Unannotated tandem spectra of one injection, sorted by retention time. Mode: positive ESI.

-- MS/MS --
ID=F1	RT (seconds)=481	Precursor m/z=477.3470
m/e	Intensity (%)
89.062	3
133.107	3
251.053	25
252.057	4
307.117	23
308.123	6
363.184	24
419.252	2
474.355	2
475.323	12
477.348	100

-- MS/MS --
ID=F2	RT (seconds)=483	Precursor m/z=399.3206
m/e	Intensity (%)
105.036	3
163.081	6
337.117	4
337.216	3
355.223	4
397.306	11
399.322	100

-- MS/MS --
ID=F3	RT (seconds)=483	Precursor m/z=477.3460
m/e	Intensity (%)
147.120	3
251.057	21
252.060	2
307.121	26
308.123	5
363.182	20
364.188	5
474.337	4
475.334	11
477.349	100

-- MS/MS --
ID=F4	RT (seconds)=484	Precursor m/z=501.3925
m/e	Intensity (%)
261.117	1
339.234	1
499.323	1
499.382	1
501.393	100

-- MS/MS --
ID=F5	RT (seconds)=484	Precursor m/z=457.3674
m/e	Intensity (%)
95.088	1
107.091	1
109.105	1
121.106	1
135.123	1
161.139	1
175.150	1
187.153	1
193.165	1
213.170	1
215.148	1
233.161	1
403.349	1
419.348	1
421.359	6
422.365	3
437.360	3
438.359	1
439.367	2
440.376	1
455.367	22
457.366	100

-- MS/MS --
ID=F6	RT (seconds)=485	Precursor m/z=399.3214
m/e	Intensity (%)
133.103	4
397.306	19
399.322	100

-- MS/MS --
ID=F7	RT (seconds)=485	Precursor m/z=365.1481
m/e	Intensity (%)
90.980	4
105.037	8
243.109	9
319.209	4
337.213	17
338.188	3
338.220	7
355.222	4
363.230	6
365.148	100

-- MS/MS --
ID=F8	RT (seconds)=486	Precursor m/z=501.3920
m/e	Intensity (%)
499.382	1
501.392	100

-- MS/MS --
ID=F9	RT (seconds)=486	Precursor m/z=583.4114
m/e	Intensity (%)
89.063	2
133.090	2
267.164	3
337.114	2
580.399	2
581.400	4
583.411	100

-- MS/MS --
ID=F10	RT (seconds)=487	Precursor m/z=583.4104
m/e	Intensity (%)
117.094	1
133.093	1
267.163	2
337.119	2
389.266	1
580.402	2
580.899	1
581.388	2
581.431	2
583.412	100

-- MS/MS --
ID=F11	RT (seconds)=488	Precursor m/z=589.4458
m/e	Intensity (%)
233.086	6
317.183	16
337.116	18
519.277	9
555.379	5
586.414	7
586.459	7
587.415	31
587.916	8
589.444	100

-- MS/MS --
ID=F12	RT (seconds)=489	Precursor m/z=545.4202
m/e	Intensity (%)
233.089	4
337.114	28
338.117	5
511.352	3
542.386	3
542.431	4
543.337	8
543.379	9
543.420	9
545.420	100

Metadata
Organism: Homo sapiens
MS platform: impact
Preparation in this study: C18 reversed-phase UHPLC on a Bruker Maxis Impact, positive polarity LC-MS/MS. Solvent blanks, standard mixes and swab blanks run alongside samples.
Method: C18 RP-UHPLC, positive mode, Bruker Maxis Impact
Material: Urine
Dataset: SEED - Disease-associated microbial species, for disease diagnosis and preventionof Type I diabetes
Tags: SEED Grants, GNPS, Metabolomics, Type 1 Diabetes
